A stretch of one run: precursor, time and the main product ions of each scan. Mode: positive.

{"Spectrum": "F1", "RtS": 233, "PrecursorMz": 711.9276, "moz": [89.0591, 90.0705, 124.0814, 133.0850, 146.0905, 177.1110, 276.1626, 300.6856, 555.6458, 700.9210, 701.4340, 709.4489, 709.9461, 711.9191], "int": [48.3, 11.3, 12.0, 55.5, 14.4, 67.8, 16.8, 12.3, 12.3, 21.6, 37.7, 40.1, 42.5, 100.0]}

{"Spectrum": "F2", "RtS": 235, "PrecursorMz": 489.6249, "moz": [80.0532, 87.0439, 89.0611, 90.0630, 124.0800, 131.0658, 133.0857, 144.0795, 155.0980, 177.1113, 188.1013, 210.1179, 221.1382, 474.3595], "int": [14.3, 20.0, 80.4, 14.9, 21.7, 11.9, 100.0, 12.4, 25.4, 33.2, 11.7, 10.4, 25.4, 15.1]}

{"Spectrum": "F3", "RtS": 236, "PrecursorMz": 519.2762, "moz": [89.0579, 133.0887, 141.9089, 147.0380, 161.0520, 166.0910, 171.0952, 177.1136, 225.1065, 231.1749, 409.0843, 486.4933, 503.9453, 519.2773], "int": [2.0, 3.5, 1.6, 2.2, 1.7, 2.7, 1.6, 1.8, 2.2, 1.7, 1.6, 1.8, 1.7, 100.0]}

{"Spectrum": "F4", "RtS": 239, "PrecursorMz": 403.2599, "moz": [104.0717, 145.1040, 175.1479, 187.1496, 249.1953, 257.1899, 272.2024, 273.2025, 300.1922, 317.2260, 318.2038, 335.2333, 336.2443, 403.2596], "int": [0.8, 0.9, 2.1, 0.8, 0.9, 1.8, 1.9, 0.8, 0.8, 1.3, 0.9, 7.0, 1.7, 100.0]}

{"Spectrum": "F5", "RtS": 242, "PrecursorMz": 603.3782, "moz": [89.0609, 133.0843, 180.1046, 215.1292, 216.1294, 259.1523, 303.1731, 567.3336, 568.3456, 585.3469, 586.3522, 587.3538, 601.3335, 603.3741], "int": [11.7, 12.1, 12.2, 100.0, 20.3, 26.1, 10.1, 23.4, 7.3, 19.4, 11.2, 5.3, 6.7, 22.4]}

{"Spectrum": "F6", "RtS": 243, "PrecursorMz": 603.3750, "moz": [133.0848, 182.0797, 215.1285, 216.1339, 232.1339, 303.1389, 303.1814, 523.3140, 567.3361, 585.3256, 600.3453, 601.3372, 601.6790, 603.3821], "int": [31.1, 9.9, 100.0, 29.1, 9.2, 9.5, 26.2, 10.6, 18.8, 10.6, 11.7, 14.2, 11.5, 33.4]}

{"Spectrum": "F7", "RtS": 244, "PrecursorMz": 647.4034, "moz": [89.0598, 133.0845, 215.1281, 216.1304, 221.1398, 259.1550, 303.1805, 347.2072, 435.2567, 611.3591, 612.3569, 629.3767, 630.3690, 647.4042], "int": [7.7, 17.5, 100.0, 15.7, 4.1, 17.8, 17.4, 5.7, 4.3, 7.7, 4.8, 14.2, 9.4, 15.7]}

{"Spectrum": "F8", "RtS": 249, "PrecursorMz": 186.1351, "moz": [75.0262, 79.0211, 83.0870, 107.0543, 111.1212, 126.0878, 127.0934, 134.9596, 145.1069, 149.0954, 163.0641, 163.1160, 168.1429, 181.1299], "int": [5.6, 17.9, 7.6, 6.7, 5.6, 5.6, 48.5, 5.6, 10.7, 6.5, 6.3, 100.0, 5.6, 8.7]}

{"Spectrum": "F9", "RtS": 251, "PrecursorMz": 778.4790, "moz": [89.0625, 133.1072, 215.1284, 259.1579, 286.1456, 303.1812, 304.1773, 391.2405, 421.2182, 526.5422, 697.7848, 761.4337, 775.4374, 778.4720], "int": [10.8, 9.2, 50.0, 24.6, 8.2, 10.1, 9.6, 8.7, 8.0, 9.6, 9.2, 10.1, 8.2, 100.0]}

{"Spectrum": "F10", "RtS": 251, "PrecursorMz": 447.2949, "moz": [128.0723, 248.8873, 272.2154, 302.2039, 428.2340, 428.3167, 429.3203, 430.2891, 430.3294, 431.3339, 445.2158, 445.2444, 447.2942], "int": [4.0, 2.6, 2.1, 2.4, 3.0, 50.6, 14.4, 2.2, 16.5, 4.4, 2.1, 3.0, 100.0]}

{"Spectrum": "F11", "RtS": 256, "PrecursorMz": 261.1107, "moz": [81.0700, 108.0528, 122.0617, 214.2187, 216.1059, 222.1039, 234.1359], "int": [37.5, 52.1, 100.0, 37.5, 66.7, 60.4, 58.4]}

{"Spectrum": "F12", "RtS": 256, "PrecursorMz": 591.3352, "moz": [89.0602, 133.0794, 145.0997, 155.0978, 177.1140, 199.1330, 224.1571, 237.0125, 265.1659, 285.1559, 344.1709, 345.1755, 355.2394, 591.3369], "int": [15.3, 14.0, 12.3, 15.7, 13.2, 8.8, 8.2, 9.2, 11.5, 7.7, 7.5, 9.4, 8.2, 100.0]}

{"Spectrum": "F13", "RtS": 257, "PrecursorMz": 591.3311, "moz": [124.0811, 133.0853, 146.0955, 155.1007, 199.1292, 217.1074, 221.1397, 299.1397, 300.1467, 393.2045, 464.2262, 536.2170, 589.3090, 591.3351], "int": [9.5, 29.1, 11.1, 9.5, 28.3, 12.9, 24.9, 13.6, 11.6, 11.3, 22.1, 10.5, 22.1, 100.0]}

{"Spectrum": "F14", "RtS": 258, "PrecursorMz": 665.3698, "moz": [150.0255, 166.0887, 221.1339, 225.1315, 249.0708, 263.1050, 337.1500, 436.2243, 446.1400, 501.5604, 577.0685, 662.3404, 662.4050, 665.3730], "int": [5.0, 4.2, 4.8, 4.8, 5.1, 5.2, 5.2, 5.8, 5.1, 5.1, 4.2, 5.1, 6.2, 100.0]}

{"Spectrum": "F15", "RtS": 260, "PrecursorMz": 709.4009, "moz": [173.1515, 265.1817, 297.0262, 327.1511, 384.2487, 385.2618, 440.2180, 464.2522, 525.2853, 537.2733, 577.1985, 613.2507, 707.3525, 709.3972], "int": [4.1, 3.8, 5.4, 6.0, 4.1, 4.1, 3.8, 5.6, 6.2, 4.9, 4.0, 4.0, 6.4, 100.0]}

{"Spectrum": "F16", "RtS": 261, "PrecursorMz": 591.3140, "moz": [299.1380, 333.1843, 334.1910, 347.1824, 348.2096, 406.2221, 464.2181, 465.2240, 466.2380, 467.2330, 468.2450, 589.2610, 589.3060, 591.3215], "int": [69.0, 26.2, 15.0, 18.4, 15.6, 27.2, 50.3, 22.4, 100.0, 47.9, 24.5, 23.1, 83.3, 75.8]}

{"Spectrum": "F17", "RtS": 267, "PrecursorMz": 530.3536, "moz": [89.0611, 133.0881, 143.1069, 144.1181, 159.0813, 179.1003, 199.1084, 291.1407, 317.2144, 471.2485, 486.2740, 513.3314, 517.2525, 530.3579], "int": [5.5, 9.0, 100.0, 9.3, 5.6, 7.8, 7.5, 7.8, 6.6, 9.1, 6.9, 10.2, 6.2, 62.5]}

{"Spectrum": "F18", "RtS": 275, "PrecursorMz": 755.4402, "moz": [129.1003, 143.1060, 208.9830, 233.0278, 246.9905, 385.0899, 397.2477, 423.9690, 429.1199, 432.0787, 617.3149, 752.4012, 753.4584, 755.4390], "int": [10.0, 6.3, 6.3, 8.7, 5.9, 5.9, 6.3, 6.5, 14.7, 6.5, 8.7, 6.3, 7.3, 100.0]}

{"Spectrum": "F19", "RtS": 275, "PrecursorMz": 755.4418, "moz": [143.1093, 145.1107, 163.1566, 178.0833, 233.1493, 301.2181, 385.1088, 396.3011, 523.6011, 601.3417, 602.0125, 651.2169, 751.4767, 755.4404], "int": [5.0, 5.6, 5.0, 5.1, 5.1, 5.1, 7.0, 5.6, 5.9, 6.1, 5.6, 5.4, 5.1, 100.0]}

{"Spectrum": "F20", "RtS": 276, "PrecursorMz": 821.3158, "moz": [171.1149, 177.1049, 211.0295, 375.1953, 414.2447, 416.6501, 429.1214, 524.1699, 630.7008, 734.8170, 743.3552, 818.3499, 818.4236, 821.3131], "int": [10.7, 8.6, 7.9, 7.2, 8.8, 8.6, 8.1, 8.6, 9.1, 8.6, 7.9, 9.1, 10.0, 100.0]}

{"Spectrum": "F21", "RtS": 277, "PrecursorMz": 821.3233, "moz": [89.0598, 174.0164, 193.1038, 237.1709, 305.1617, 385.0993, 398.1395, 414.9388, 419.2304, 475.9876, 517.1682, 590.9982, 737.9564, 821.3177], "int": [8.1, 6.3, 11.4, 7.4, 6.3, 9.2, 7.2, 8.5, 7.0, 8.3, 7.8, 8.7, 6.7, 100.0]}

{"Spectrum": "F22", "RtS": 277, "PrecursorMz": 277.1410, "moz": [101.9839, 107.0547, 108.0942, 109.1104, 129.9917, 131.0849, 134.9217, 174.1328, 191.1058, 198.1462, 200.0348, 248.9046, 257.1789, 277.1430], "int": [8.9, 10.2, 13.7, 8.6, 8.6, 6.7, 11.5, 10.8, 6.1, 10.2, 8.3, 9.6, 8.6, 100.0]}

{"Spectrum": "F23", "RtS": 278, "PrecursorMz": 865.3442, "moz": [143.0833, 151.0885, 193.0401, 342.1610, 386.0626, 415.8384, 530.1489, 583.2147, 629.2190, 663.3817, 688.1557, 858.2554, 861.4047, 865.3424], "int": [6.7, 6.9, 6.9, 9.7, 7.8, 9.1, 7.1, 9.1, 8.0, 8.8, 9.7, 6.9, 7.5, 100.0]}

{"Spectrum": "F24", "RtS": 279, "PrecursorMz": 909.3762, "moz": [173.0148, 187.0725, 227.0682, 254.0858, 341.0800, 411.1488, 425.2963, 429.2535, 435.1265, 446.7314, 501.0914, 573.8815, 905.4120, 909.3734], "int": [11.3, 12.0, 12.3, 12.6, 11.6, 10.6, 11.3, 12.3, 10.6, 11.0, 11.0, 13.3, 13.6, 100.0]}

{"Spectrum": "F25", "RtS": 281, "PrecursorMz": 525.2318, "moz": [97.0663, 145.1042, 151.0524, 186.1410, 203.1599, 221.1481, 248.8226, 281.1107, 297.1557, 405.1778, 463.1900, 465.2160, 488.2279, 525.2252], "int": [13.9, 12.8, 8.7, 9.6, 12.6, 9.6, 9.8, 9.3, 12.6, 14.8, 11.7, 10.7, 9.0, 100.0]}

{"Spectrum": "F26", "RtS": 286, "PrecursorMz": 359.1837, "moz": [97.0674, 119.0870, 135.1166, 179.1436, 193.1241, 198.9918, 199.0438, 199.1182, 200.0004, 230.0163, 238.1537, 239.1649, 339.2393, 359.1811], "int": [13.4, 10.7, 12.7, 15.5, 10.7, 10.7, 11.0, 10.7, 11.3, 10.3, 12.4, 11.3, 14.4, 100.0]}

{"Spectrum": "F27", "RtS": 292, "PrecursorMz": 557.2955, "moz": [89.0642, 107.0490, 117.0902, 149.1319, 157.0340, 175.1217, 187.1110, 208.1710, 246.1472, 311.2339, 343.1331, 509.2586, 519.2849, 557.2965], "int": [9.0, 8.5, 7.8, 8.5, 8.8, 13.2, 11.0, 8.3, 8.0, 10.0, 8.3, 8.0, 12.2, 100.0]}

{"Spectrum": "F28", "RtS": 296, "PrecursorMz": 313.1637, "moz": [128.1036, 135.0381, 148.1208, 191.1050, 197.1180, 237.1346, 253.1141, 261.9074, 270.0988, 277.2181, 295.2209, 308.1037, 311.1675, 313.1636], "int": [5.2, 6.1, 5.8, 5.8, 5.2, 7.2, 5.1, 5.8, 6.1, 5.2, 5.2, 5.1, 12.5, 100.0]}

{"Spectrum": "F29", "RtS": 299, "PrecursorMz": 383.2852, "moz": [171.1378, 172.1414, 365.2551], "int": [100.0, 9.9, 16.8]}

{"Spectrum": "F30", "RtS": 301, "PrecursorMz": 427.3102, "moz": [171.1383, 172.1426, 409.2814], "int": [100.0, 11.2, 14.3]}

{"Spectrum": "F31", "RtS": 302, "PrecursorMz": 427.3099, "moz": [171.1387, 172.1416, 409.2804, 410.2836], "int": [100.0, 10.5, 15.2, 5.0]}

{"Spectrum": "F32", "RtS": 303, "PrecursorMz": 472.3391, "moz": [171.1385, 172.1427, 453.3056, 454.3092, 470.3334], "int": [100.0, 11.2, 15.1, 4.0, 10.8]}

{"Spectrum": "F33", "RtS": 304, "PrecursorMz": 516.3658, "moz": [133.0856, 171.1383, 172.1419, 497.3326, 498.3367, 514.3580], "int": [4.8, 100.0, 11.2, 20.1, 5.8, 23.8]}

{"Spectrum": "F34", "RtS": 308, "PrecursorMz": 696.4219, "moz": [171.1381, 551.3065, 696.4236], "int": [1.4, 3.3, 100.0]}

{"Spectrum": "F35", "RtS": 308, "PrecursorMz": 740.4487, "moz": [171.1400, 595.3365, 740.4487], "int": [3.6, 3.1, 100.0]}

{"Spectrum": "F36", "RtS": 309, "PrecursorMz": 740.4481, "moz": [171.1403, 172.1394, 595.3304, 596.3412, 740.4490], "int": [3.1, 1.6, 3.2, 1.8, 100.0]}

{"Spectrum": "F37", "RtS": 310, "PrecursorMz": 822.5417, "moz": [89.0605, 131.0691, 133.0882, 171.1390, 172.1418, 177.1114, 221.1401, 391.2763, 805.5125, 822.5402], "int": [10.9, 4.1, 14.1, 100.0, 15.7, 7.9, 4.3, 4.8, 9.9, 78.9]}

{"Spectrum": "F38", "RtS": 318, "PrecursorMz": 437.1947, "moz": [98.9835, 179.1106, 244.9699, 270.1941, 278.0075, 352.1262, 373.1423, 406.1665, 409.1533, 413.1287, 416.1884, 423.1683, 430.1307, 437.1959], "int": [11.9, 6.5, 5.8, 5.5, 9.4, 5.5, 8.9, 6.5, 5.3, 5.3, 6.0, 6.9, 5.5, 100.0]}

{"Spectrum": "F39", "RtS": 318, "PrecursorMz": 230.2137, "moz": [93.0668, 105.0690, 148.0586, 165.0871, 202.2159, 203.2169, 204.0979, 212.1677, 212.2009, 212.2360, 230.2136], "int": [6.1, 10.3, 10.3, 9.5, 47.1, 8.9, 13.4, 7.9, 44.7, 11.8, 100.0]}

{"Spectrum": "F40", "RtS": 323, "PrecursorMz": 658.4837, "moz": [117.0914, 118.0964, 175.1306, 176.1359, 185.1514, 221.1382, 233.1749, 253.2162, 281.1496, 291.2135, 343.1259, 349.2694, 357.1480, 658.4890], "int": [100.0, 20.4, 69.0, 13.3, 12.4, 13.6, 55.1, 12.4, 13.3, 25.4, 19.5, 38.7, 33.4, 22.9]}

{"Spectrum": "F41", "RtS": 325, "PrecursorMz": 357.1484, "moz": [83.0478, 101.0403, 107.0511, 135.1200, 173.0504, 182.1168, 195.1320, 196.1434, 243.2117, 257.2304, 332.3320, 338.0697, 355.2198, 357.1489], "int": [6.3, 4.7, 9.6, 8.7, 7.9, 7.7, 4.7, 5.9, 5.1, 6.3, 4.9, 6.1, 4.9, 100.0]}

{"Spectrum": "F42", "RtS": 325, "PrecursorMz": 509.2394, "moz": [89.0592, 95.0865, 185.1196, 186.0569, 187.1505, 221.1428, 238.1998, 250.1998, 269.1545, 331.1900, 451.2328, 485.0416, 488.3289, 509.2332], "int": [16.2, 10.2, 7.7, 7.2, 8.6, 9.0, 7.2, 7.4, 7.2, 9.0, 8.3, 9.7, 9.3, 100.0]}

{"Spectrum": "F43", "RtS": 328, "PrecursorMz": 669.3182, "moz": [166.0936, 197.1532, 323.2486, 337.1666, 343.1296, 357.0778, 357.1469, 358.1506, 359.1500, 375.1562, 507.2988, 545.6791, 666.4016, 669.3260], "int": [5.8, 9.1, 6.0, 7.2, 6.2, 6.3, 100.0, 11.7, 8.8, 8.5, 6.2, 5.7, 9.8, 14.1]}

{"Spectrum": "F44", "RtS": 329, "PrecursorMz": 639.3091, "moz": [79.0540, 117.0654, 144.0898, 239.1849, 259.1751, 269.2118, 313.2100, 399.2187, 459.2377, 519.2634, 579.2718, 579.2993, 637.3298, 639.3044], "int": [14.9, 17.4, 16.2, 13.5, 19.0, 16.8, 13.8, 17.4, 19.6, 16.0, 17.9, 18.5, 13.2, 100.0]}

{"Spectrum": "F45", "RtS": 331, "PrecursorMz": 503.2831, "moz": [87.0414, 89.0619, 131.0865, 147.1188, 171.1401, 187.1524, 203.1124, 357.1499, 365.1652, 365.3136, 440.1588, 458.1699, 501.3282, 503.2821], "int": [6.3, 5.7, 5.3, 3.7, 4.3, 4.0, 4.8, 4.5, 4.5, 4.0, 18.7, 8.8, 5.8, 100.0]}

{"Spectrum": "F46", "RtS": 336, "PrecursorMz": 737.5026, "moz": [118.0747, 295.2180, 299.2082, 357.2236, 401.1816, 415.4392, 447.2200, 619.2639, 679.2956, 699.3098, 717.3112, 735.3379, 735.9359, 737.5055], "int": [3.9, 3.9, 3.9, 3.6, 3.7, 3.9, 4.7, 5.6, 4.8, 4.5, 6.3, 5.2, 4.0, 100.0]}

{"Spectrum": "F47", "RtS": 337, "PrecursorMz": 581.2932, "moz": [201.1664, 261.1801, 341.2165, 401.2286, 403.2086, 438.2390, 461.2500, 521.2742, 522.2792, 523.2475, 524.2393, 544.3753, 579.2688, 581.2986], "int": [29.6, 11.1, 7.9, 7.8, 8.3, 9.8, 21.3, 16.5, 14.5, 23.2, 7.3, 7.6, 13.4, 100.0]}

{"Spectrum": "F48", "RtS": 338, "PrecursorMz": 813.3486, "moz": [128.0689, 173.1346, 211.1262, 251.1811, 252.1873, 395.2405, 633.2888, 693.3050, 751.3421, 752.4077, 753.3327, 754.3399, 810.3810, 811.3633], "int": [26.7, 26.7, 28.3, 33.6, 31.3, 33.6, 42.0, 56.5, 47.3, 32.1, 100.0, 27.5, 28.3, 100.0]}

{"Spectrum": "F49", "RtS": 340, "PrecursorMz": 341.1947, "moz": [91.0497, 105.0683, 119.0821, 130.0012, 135.1153, 163.1099, 187.1215, 193.1725, 198.2003, 215.1542, 234.8918, 291.1506, 339.2500, 341.1929], "int": [3.4, 2.8, 3.0, 4.2, 4.7, 3.0, 3.8, 4.8, 4.4, 2.9, 3.6, 3.4, 27.2, 100.0]}

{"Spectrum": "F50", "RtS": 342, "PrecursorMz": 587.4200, "moz": [89.0598, 133.0863, 199.1696, 200.1728, 569.3898, 570.3947, 587.4187], "int": [5.6, 4.3, 100.0, 13.3, 16.6, 4.3, 13.6]}

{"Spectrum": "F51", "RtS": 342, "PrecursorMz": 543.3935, "moz": [89.0598, 133.0870, 199.1697, 200.1729, 525.3638, 526.3671, 543.3920], "int": [4.4, 5.0, 100.0, 11.8, 17.0, 5.2, 8.5]}

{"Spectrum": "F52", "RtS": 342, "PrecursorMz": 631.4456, "moz": [89.0600, 133.0857, 199.1694, 200.1739, 613.4164, 614.4207, 631.4468], "int": [4.3, 5.5, 100.0, 13.1, 13.6, 5.2, 18.0]}

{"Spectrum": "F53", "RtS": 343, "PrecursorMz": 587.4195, "moz": [89.0604, 133.0860, 199.1700, 200.1732, 569.3900, 570.3938, 587.4182], "int": [5.3, 4.5, 100.0, 12.0, 15.0, 4.8, 11.7]}

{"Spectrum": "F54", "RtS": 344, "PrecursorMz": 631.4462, "moz": [89.0608, 133.0870, 199.1700, 200.1741, 613.4128, 631.4457], "int": [5.2, 5.3, 100.0, 13.1, 10.5, 16.5]}

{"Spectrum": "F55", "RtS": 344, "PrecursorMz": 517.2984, "moz": [95.0866, 199.1691, 200.1778, 201.1712, 203.1777, 227.2045, 331.2412, 363.1690, 364.1673, 379.2469, 459.2945, 461.2597, 515.3082, 517.2988], "int": [1.0, 2.9, 1.0, 1.3, 1.2, 1.1, 0.8, 2.7, 0.9, 0.8, 4.1, 1.1, 0.7, 100.0]}

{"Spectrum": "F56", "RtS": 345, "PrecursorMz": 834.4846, "moz": [199.1687, 733.5445, 737.5026, 738.5062, 739.5062, 740.5115], "int": [6.7, 5.2, 100.0, 38.8, 9.9, 5.2]}

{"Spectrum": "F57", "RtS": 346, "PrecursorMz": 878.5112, "moz": [781.5270, 782.5306, 783.5289], "int": [100.0, 51.3, 12.1]}

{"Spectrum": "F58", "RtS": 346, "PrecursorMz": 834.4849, "moz": [737.5029, 738.5049, 739.5121, 759.5497], "int": [100.0, 37.2, 7.1, 4.2]}

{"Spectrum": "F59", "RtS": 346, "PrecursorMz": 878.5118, "moz": [778.5782, 781.5272, 782.5316, 783.5362], "int": [4.1, 100.0, 33.1, 12.0]}

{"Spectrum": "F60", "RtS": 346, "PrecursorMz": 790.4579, "moz": [89.0599, 199.1701, 693.4755, 694.4797, 695.4858, 715.5190], "int": [6.3, 9.7, 100.0, 45.6, 13.3, 4.7]}

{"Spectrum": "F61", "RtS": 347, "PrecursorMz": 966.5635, "moz": [851.5738, 865.6269, 869.5802, 870.5842, 871.5964], "int": [4.6, 9.7, 100.0, 44.7, 10.0]}

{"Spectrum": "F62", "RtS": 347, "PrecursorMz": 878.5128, "moz": [763.5284, 777.5743, 781.5292, 782.5323, 783.5300], "int": [4.7, 7.6, 100.0, 38.4, 8.3]}

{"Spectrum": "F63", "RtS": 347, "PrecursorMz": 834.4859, "moz": [133.0880, 733.5563, 737.5037, 738.4404, 738.5037, 739.5161], "int": [6.2, 5.7, 100.0, 4.5, 31.6, 7.7]}

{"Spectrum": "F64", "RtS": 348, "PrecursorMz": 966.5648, "moz": [865.6196, 869.5822, 870.5845, 871.5828], "int": [5.9, 100.0, 36.8, 9.7]}

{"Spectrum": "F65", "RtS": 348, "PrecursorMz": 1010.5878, "moz": [161.1355, 177.1097, 183.0992, 344.2316, 385.1734, 872.8537, 909.6603, 910.6650, 913.6051, 914.6059, 915.6120, 929.5952, 966.9255, 993.5477], "int": [4.7, 7.3, 4.8, 6.2, 5.4, 4.7, 8.3, 5.7, 100.0, 51.0, 15.4, 5.1, 6.1, 5.0]}

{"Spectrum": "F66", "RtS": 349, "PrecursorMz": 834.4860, "moz": [733.5450, 737.4359, 737.4979, 738.5029, 739.5011], "int": [8.6, 7.3, 100.0, 36.8, 16.3]}

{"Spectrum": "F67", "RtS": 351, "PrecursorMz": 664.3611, "moz": [187.1479, 227.1784, 228.1846, 287.2020, 327.2005, 347.2250, 549.2629, 583.4441, 587.3046, 588.3064, 607.3064, 609.2847, 622.3846, 664.3578], "int": [13.1, 100.0, 21.5, 25.1, 14.7, 20.7, 15.5, 27.1, 74.1, 26.3, 15.9, 30.3, 12.7, 39.5]}

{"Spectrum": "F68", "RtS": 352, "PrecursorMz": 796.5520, "moz": [131.0718, 133.0859, 371.1596, 390.1947, 491.2872, 675.4674, 676.4673, 694.4666, 696.4833, 715.5223, 717.4952, 793.4957, 794.3655, 796.5507], "int": [19.2, 24.3, 11.1, 13.5, 10.5, 21.9, 14.1, 12.7, 11.6, 39.4, 12.4, 11.1, 10.5, 100.0]}

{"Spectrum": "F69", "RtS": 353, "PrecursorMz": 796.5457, "moz": [87.0462, 89.0591, 117.0961, 177.1093, 578.3583, 675.4533, 676.4844, 693.4788, 695.4766, 715.5253, 716.5291, 757.4424, 793.4842, 796.5485], "int": [6.4, 6.7, 6.7, 7.3, 6.1, 5.7, 5.7, 8.9, 10.0, 6.1, 7.5, 6.3, 6.2, 100.0]}

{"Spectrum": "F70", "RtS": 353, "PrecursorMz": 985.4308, "moz": [143.0866, 195.1129, 237.1621, 247.1459, 281.1385, 363.2272, 385.1701, 685.3079, 865.3748, 908.6456, 925.3936, 981.4257, 983.4449, 985.4254], "int": [14.8, 18.7, 16.7, 15.1, 16.7, 23.5, 15.1, 14.8, 17.7, 41.2, 20.3, 24.1, 40.2, 100.0]}

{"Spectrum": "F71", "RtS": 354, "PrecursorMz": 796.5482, "moz": [99.1183, 133.0877, 222.1436, 326.1871, 371.1606, 469.2335, 614.8587, 676.4639, 679.2816, 693.4763, 695.4753, 715.5113, 794.3942, 796.5502], "int": [5.7, 6.2, 3.4, 3.4, 8.5, 4.2, 3.4, 7.1, 3.6, 3.8, 5.6, 9.4, 3.5, 100.0]}

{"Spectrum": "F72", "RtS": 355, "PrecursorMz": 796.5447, "moz": [89.0614, 117.0933, 133.0867, 171.1398, 178.1660, 215.1248, 339.2511, 676.4672, 693.4775, 715.5255, 737.3871, 792.5775, 793.3812, 796.5472], "int": [5.2, 4.7, 6.3, 18.7, 6.0, 5.7, 5.8, 5.8, 9.3, 17.4, 6.1, 5.7, 5.2, 100.0]}

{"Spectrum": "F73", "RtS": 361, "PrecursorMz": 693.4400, "moz": [313.2530, 371.1704, 395.2687, 513.2791, 517.2874, 575.3243, 635.3410, 637.3258, 644.3987, 644.9049, 688.9003, 689.4462, 690.4485, 693.4335], "int": [7.8, 9.5, 10.8, 10.6, 12.8, 14.9, 15.0, 12.7, 18.4, 7.6, 7.6, 18.2, 12.5, 100.0]}

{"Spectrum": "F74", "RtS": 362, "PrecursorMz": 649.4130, "moz": [177.1133, 265.2718, 431.2641, 471.2921, 529.2993, 597.8870, 600.3768, 600.7849, 600.8734, 646.4218, 647.3822, 647.4166, 647.4578, 649.4084], "int": [15.5, 8.4, 7.6, 9.1, 12.6, 8.4, 31.8, 8.6, 15.8, 20.1, 14.6, 12.6, 8.4, 100.0]}

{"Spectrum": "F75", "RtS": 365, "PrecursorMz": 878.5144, "moz": [763.5185, 777.5778, 781.5274, 782.5336, 783.5331], "int": [6.2, 5.2, 100.0, 45.0, 14.6]}

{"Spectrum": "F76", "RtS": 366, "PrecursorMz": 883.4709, "moz": [763.5146, 764.5483, 781.5318, 782.5353, 783.5372, 784.5347, 803.4319, 803.5756, 804.5629, 821.3991, 879.5525, 881.4167, 881.5371, 883.4671], "int": [9.0, 2.7, 9.8, 21.6, 11.9, 2.8, 3.1, 7.7, 4.2, 3.0, 2.8, 3.6, 2.8, 100.0]}

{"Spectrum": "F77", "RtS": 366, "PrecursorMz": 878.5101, "moz": [763.5167, 777.5847, 781.5269, 782.5329, 783.5405], "int": [5.2, 4.0, 100.0, 46.4, 9.0]}

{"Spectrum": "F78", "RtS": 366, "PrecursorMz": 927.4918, "moz": [529.3231, 626.3330, 745.3775, 807.5358, 825.5504, 826.4766, 826.5565, 827.5718, 847.5961, 848.6031, 849.5922, 865.4272, 925.4473, 927.4935], "int": [3.0, 3.2, 3.5, 4.3, 7.3, 3.5, 46.3, 11.0, 10.7, 5.7, 3.3, 5.4, 26.3, 100.0]}

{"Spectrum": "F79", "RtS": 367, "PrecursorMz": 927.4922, "moz": [446.2765, 505.2819, 807.5421, 808.5576, 825.5422, 826.5598, 827.5591, 828.5600, 847.6008, 865.4156, 866.4081, 867.4050, 925.4426, 927.4915], "int": [3.6, 5.0, 3.6, 3.2, 6.9, 32.1, 14.1, 4.1, 8.0, 4.4, 5.6, 4.9, 22.7, 100.0]}

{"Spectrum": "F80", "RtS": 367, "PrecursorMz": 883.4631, "moz": [87.0418, 89.0604, 123.1105, 133.0811, 287.1451, 763.5187, 781.5160, 782.5270, 783.5412, 784.5451, 803.5664, 880.5433, 881.4166, 883.4679], "int": [3.4, 5.1, 3.0, 3.7, 3.4, 9.1, 7.7, 28.0, 12.1, 4.0, 10.0, 3.9, 10.5, 100.0]}

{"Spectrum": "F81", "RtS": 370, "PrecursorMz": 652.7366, "moz": [80.0525, 87.0459, 89.0609, 133.0847, 144.0756, 155.0993, 177.1127, 210.1219, 232.1282, 247.2077, 291.2337, 650.7501, 651.0864, 652.7364], "int": [27.9, 29.1, 100.0, 54.9, 35.7, 34.5, 66.0, 38.1, 28.7, 30.3, 29.1, 27.5, 48.0, 99.6]}

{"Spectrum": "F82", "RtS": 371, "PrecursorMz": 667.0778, "moz": [87.0453, 89.0599, 133.0870, 166.0928, 177.1123, 221.1406, 254.1435, 291.2359, 589.4232, 590.4185, 622.3995, 664.4647, 665.4303, 667.0767], "int": [23.0, 41.8, 46.7, 29.6, 38.9, 14.4, 17.9, 25.9, 36.4, 17.1, 26.5, 16.3, 32.1, 100.0]}

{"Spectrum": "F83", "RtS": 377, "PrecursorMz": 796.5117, "moz": [227.2010, 228.2047, 595.3283, 792.5642, 793.4745, 793.9774, 794.4771, 796.5116], "int": [1.9, 1.9, 2.5, 1.9, 4.6, 5.0, 2.6, 100.0]}

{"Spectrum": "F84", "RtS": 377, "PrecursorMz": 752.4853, "moz": [227.2010, 228.2054, 551.3024, 749.4485, 749.9510, 750.4512, 752.4850], "int": [2.1, 1.7, 3.1, 4.1, 3.5, 1.4, 100.0]}

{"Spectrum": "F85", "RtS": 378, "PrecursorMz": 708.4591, "moz": [507.2769, 705.4244, 705.9253, 708.4595], "int": [3.7, 3.9, 2.5, 100.0]}

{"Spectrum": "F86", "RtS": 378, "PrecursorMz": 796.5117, "moz": [227.2021, 228.2039, 595.3320, 792.5558, 793.4739, 793.5600, 793.9800, 794.4833, 796.5114], "int": [2.0, 1.4, 2.3, 2.1, 2.5, 1.4, 2.7, 1.4, 100.0]}

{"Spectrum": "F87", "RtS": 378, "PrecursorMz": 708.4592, "moz": [507.2774, 705.4233, 705.9249, 708.4589], "int": [2.5, 2.1, 1.7, 100.0]}

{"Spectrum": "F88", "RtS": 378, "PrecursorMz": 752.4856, "moz": [227.2011, 228.2045, 551.3047, 749.4543, 749.9543, 752.4857], "int": [1.7, 1.6, 2.8, 1.4, 1.5, 100.0]}

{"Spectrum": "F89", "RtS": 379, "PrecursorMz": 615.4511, "moz": [89.0603, 133.0863, 227.2013, 228.2048, 597.4211, 598.4252, 615.4510], "int": [4.8, 5.4, 100.0, 15.1, 14.4, 4.5, 14.9]}

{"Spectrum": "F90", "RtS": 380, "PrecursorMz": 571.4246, "moz": [133.0863, 227.2010, 228.2047, 553.3953, 554.3987, 571.4241], "int": [4.3, 100.0, 15.6, 16.7, 5.7, 10.2]}

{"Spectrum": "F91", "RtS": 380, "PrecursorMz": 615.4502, "moz": [89.0601, 133.0865, 227.2011, 228.2045, 597.4211, 598.4232, 615.4509], "int": [4.1, 5.7, 100.0, 16.7, 16.8, 6.0, 20.3]}

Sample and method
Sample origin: Homo sapiens
Mass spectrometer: maXis impact HD
Study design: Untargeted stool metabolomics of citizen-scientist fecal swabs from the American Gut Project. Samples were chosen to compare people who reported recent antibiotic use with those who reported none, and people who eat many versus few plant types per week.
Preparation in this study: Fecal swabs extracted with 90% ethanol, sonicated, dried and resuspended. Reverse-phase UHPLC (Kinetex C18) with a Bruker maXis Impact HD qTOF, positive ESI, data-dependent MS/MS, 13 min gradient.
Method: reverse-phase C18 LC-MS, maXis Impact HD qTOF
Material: stool (fecal swab)
Extract: 90% ethanol-water
Title: American Gut Phase 1 - Metabolomics
Repository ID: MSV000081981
